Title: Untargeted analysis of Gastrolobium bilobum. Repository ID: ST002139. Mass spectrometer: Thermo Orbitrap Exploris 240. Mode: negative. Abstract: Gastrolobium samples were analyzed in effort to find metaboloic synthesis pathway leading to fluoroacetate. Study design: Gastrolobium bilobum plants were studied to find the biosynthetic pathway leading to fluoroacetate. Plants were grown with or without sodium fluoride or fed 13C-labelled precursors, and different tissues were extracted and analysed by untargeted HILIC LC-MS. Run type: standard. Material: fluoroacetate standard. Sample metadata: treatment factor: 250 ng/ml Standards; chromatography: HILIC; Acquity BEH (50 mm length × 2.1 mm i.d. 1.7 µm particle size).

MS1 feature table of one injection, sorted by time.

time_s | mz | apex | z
207 | 68.014 | 2.5e4 | -
207 | 306.919 | 1.1e5 | -
207 | 333.938 | 1.0e5 | -
207 | 170.944 | 4.7e4 | -
207 | 210.931 | 3.2e4 | -
207 | 117.020 | 2.5e4 | -
208 | 147.019 | 3.0e4 | -
208 | 227.053 | 3.5e4 | -
208 | 181.947 | 2.5e4 | -
208 | 323.909 | 6.0e4 | -
208 | 271.166 | 2.6e4 | -
208 | 104.954 | 8.0e4 | -
208 | 235.954 | 6.4e4 | -
208 | 264.934 | 4.1e4 | -
208 | 178.815 | 3.0e4 | -
208 | 257.919 | 2.5e4 | -
208 | 240.871 | 5.4e4 | -
208 | 164.836 | 1.3e5 | -
208 | 265.148 | 2.7e4 | -
208 | 218.986 | 2.6e4 | -
208 | 296.890 | 3.5e4 | -
208 | 203.075 | 2.6e4 | -
209 | 401.925 | 5.8e4 | -
209 | 94.925 | 3.2e4 | -
209 | 159.869 | 3.0e4 | -
209 | 63.993 | 2.7e4 | -
209 | 224.999 | 2.6e4 | -
209 | 118.016 | 3.4e4 | -
209 | 286.951 | 3.4e4 | -
209 | 227.053 | 2.5e4 | -
209 | 135.971 | 2.5e4 | -
209 | 216.877 | 3.7e4 | -
209 | 237.949 | 3.0e4 | -
209 | 226.909 | 2.9e4 | -
209 | 82.029 | 2.6e4 | -
209 | 100.905 | 2.5e4 | -
209 | 273.891 | 3.0e4 | -
210 | 68.996 | 9.5e4 | -
210 | 121.944 | 7.1e4 | -
210 | 208.935 | 6.4e4 | -
210 | 101.981 | 6.4e4 | -
210 | 191.855 | 4.6e4 | -
210 | 236.830 | 2.9e4 | -
210 | 68.014 | 2.7e4 | -
210 | 428.871 | 2.7e4 | -
210 | 298.888 | 2.6e4 | -
210 | 231.924 | 2.6e4 | -
210 | 265.951 | 1.0e5 | -
210 | 469.913 | 2.9e4 | -
210 | 239.871 | 3.4e4 | -
210 | 210.969 | 3.5e4 | -
210 | 84.991 | 2.6e4 | -
211 | 172.941 | 2.6e4 | -
211 | 188.888 | 2.6e4 | -
211 | 313.881 | 2.7e4 | -
211 | 242.873 | 2.9e4 | -
211 | 197.852 | 2.6e4 | -
211 | 116.929 | 2.2e5 | -
211 | 189.858 | 2.2e5 | -
211 | 68.996 | 8.9e4 | -
211 | 79.018 | 4.0e4 | -
211 | 121.039 | 3.6e4 | -
211 | 207.051 | 3.0e4 | -
211 | 163.986 | 2.8e4 | -
211 | 98.972 | 2.4e4 | -
212 | 282.941 | 3.8e4 | -
212 | 340.899 | 3.5e4 | -
212 | 172.830 | 6.4e4 | -
212 | 170.833 | 7.1e4 | -
212 | 141.868 | 3.0e4 | -
212 | 188.933 | 3.0e4 | -
212 | 174.829 | 2.5e4 | -
212 | 330.899 | 3.6e4 | -
212 | 185.866 | 2.9e4 | -
213 | 227.054 | 3.8e4 | -
213 | 57.976 | 7.3e4 | -
213 | 187.889 | 2.6e4 | -
213 | 350.928 | 4.3e4 | -
213 | 262.883 | 2.5e4 | -
213 | 273.891 | 2.6e4 | -
213 | 92.928 | 4.5e4 | -
213 | 255.922 | 5.5e4 | -
214 | 168.836 | 4.9e4 | -
214 | 148.970 | 4.4e4 | -
214 | 242.176 | 3.2e4 | -
214 | 68.014 | 2.8e4 | -
214 | 121.039 | 3.2e4 | -
214 | 291.200 | 2.8e4 | -
214 | 200.986 | 2.6e4 | -
215 | 82.029 | 3.7e4 | -
215 | 157.931 | 2.6e4 | -
215 | 122.023 | 2.6e4 | -
215 | 386.862 | 2.4e4 | -
215 | 190.888 | 3.7e4 | -
215 | 159.894 | 2.5e4 | -
215 | 185.007 | 2.6e4 | -
215 | 184.890 | 2.5e4 | -
215 | 163.986 | 2.8e4 | -
215 | 318.875 | 3.2e4 | -
215 | 288.914 | 2.8e4 | -
216 | 68.996 | 9.1e4 | -
216 | 203.075 | 2.6e4 | -
216 | 121.039 | 2.8e4 | -
216 | 297.924 | 2.4e4 | -
216 | 227.053 | 3.2e4 | -
217 | 122.023 | 3.0e4 | -
217 | 184.896 | 2.5e4 | -
217 | 118.016 | 2.9e4 | -
217 | 296.891 | 2.5e4 | -
217 | 250.887 | 3.1e4 | -
218 | 96.020 | 4.0e4 | -
218 | 271.166 | 2.7e4 | -
218 | 227.059 | 4.4e4 | -
218 | 396.146 | 3.5e4 | -
218 | 282.841 | 2.6e4 | -
218 | 174.956 | 2.5e4 | -
218 | 94.925 | 2.5e4 | -
218 | 190.859 | 3.2e4 | -
218 | 267.848 | 3.1e4 | -
218 | 102.934 | 2.6e4 | -
218 | 184.890 | 2.7e4 | -
218 | 341.838 | 2.6e4 | -
219 | 157.012 | 2.7e4 | -
219 | 255.922 | 2.5e4 | -
219 | 199.851 | 2.4e4 | -
219 | 157.931 | 3.1e4 | -
219 | 63.993 | 3.0e4 | -
219 | 413.881 | 2.5e4 | -
219 | 279.902 | 3.4e4 | -
219 | 182.900 | 3.3e4 | -
219 | 267.878 | 2.6e4 | -
219 | 401.886 | 2.6e4 | -
219 | 136.895 | 2.4e4 | -
219 | 299.930 | 2.4e4 | -
219 | 370.853 | 2.7e4 | -
219 | 239.852 | 2.6e4 | -
220 | 275.906 | 2.9e4 | -
220 | 134.035 | 3.4e4 | -
220 | 175.981 | 3.3e4 | -
220 | 102.934 | 3.1e4 | -
220 | 284.839 | 2.5e4 | -
220 | 379.865 | 2.5e4 | -
220 | 340.860 | 2.4e4 | -
220 | 160.936 | 2.6e4 | -
220 | 317.112 | 3.1e4 | -
220 | 188.888 | 2.5e4 | -
221 | 162.940 | 2.4e4 | -
221 | 341.839 | 3.3e4 | -
221 | 216.854 | 2.8e4 | -
221 | 200.859 | 2.4e4 | -
221 | 333.938 | 3.2e4 | -
221 | 96.020 | 3.1e4 | -
221 | 193.816 | 3.0e4 | -
221 | 92.928 | 2.9e4 | -
221 | 239.852 | 2.5e4 | -
221 | 206.922 | 3.2e4 | -
221 | 298.157 | 3.2e4 | -
221 | 197.852 | 3.0e4 | -
221 | 229.916 | 2.7e4 | -
222 | 379.156 | 2.6e4 | -
222 | 296.892 | 2.9e4 | -
222 | 227.057 | 4.9e4 | -
222 | 284.839 | 2.6e4 | -
222 | 146.927 | 2.6e4 | -
222 | 521.815 | 2.6e4 | -
222 | 401.886 | 3.6e4 | -
222 | 218.986 | 3.6e4 | -
222 | 136.895 | 3.1e4 | -
222 | 238.932 | 2.5e4 | -
222 | 187.098 | 2.5e4 | -
222 | 112.015 | 3.0e4 | -
222 | 305.216 | 2.9e4 | -
222 | 114.934 | 2.4e4 | -
222 | 335.865 | 2.4e4 | -
222 | 134.035 | 2.4e4 | -
223 | 410.162 | 3.2e4 | -
223 | 240.871 | 2.7e4 | -
223 | 130.992 | 2.5e4 | -
223 | 396.891 | 2.5e4 | -
223 | 360.881 | 3.1e4 | -
223 | 160.936 | 2.5e4 | -
223 | 130.940 | 3.1e4 | -
223 | 223.908 | 2.6e4 | -
223 | 318.875 | 2.7e4 | -
224 | 217.878 | 3.6e4 | -
224 | 190.859 | 2.5e4 | -
224 | 233.936 | 4.9e4 | -
224 | 343.835 | 3.3e4 | -
224 | 165.909 | 2.5e4 | -
224 | 164.836 | 2.5e4 | -
224 | 147.019 | 4.5e4 | -
224 | 312.836 | 2.5e4 | -
224 | 248.894 | 2.7e4 | -
224 | 168.836 | 2.6e4 | -
224 | 275.906 | 2.6e4 | -
224 | 112.999 | 2.5e4 | -
224 | 217.119 | 3.5e4 | -
224 | 236.831 | 2.4e4 | -
224 | 227.060 | 3.6e4 | -
224 | 201.886 | 3.6e4 | -
225 | 96.020 | 2.7e4 | -
225 | 135.895 | 2.7e4 | -
225 | 203.074 | 2.6e4 | -
225 | 162.893 | 2.6e4 | -
225 | 299.930 | 2.5e4 | -
225 | 265.912 | 3.5e4 | -
225 | 408.881 | 2.9e4 | -
225 | 121.039 | 2.6e4 | -
225 | 174.926 | 2.5e4 | -
225 | 335.865 | 2.5e4 | -
225 | 360.881 | 2.9e4 | -
226 | 379.865 | 2.8e4 | -
226 | 187.098 | 2.5e4 | -
226 | 227.060 | 4.5e4 | -
226 | 136.895 | 2.6e4 | -
226 | 316.948 | 2.5e4 | -
226 | 188.904 | 4.0e4 | -
226 | 299.866 | 2.5e4 | -
227 | 384.161 | 2.8e4 | -
227 | 282.941 | 2.6e4 | -
227 | 163.986 | 2.5e4 | -
227 | 96.020 | 3.2e4 | -
227 | 267.848 | 2.5e4 | -
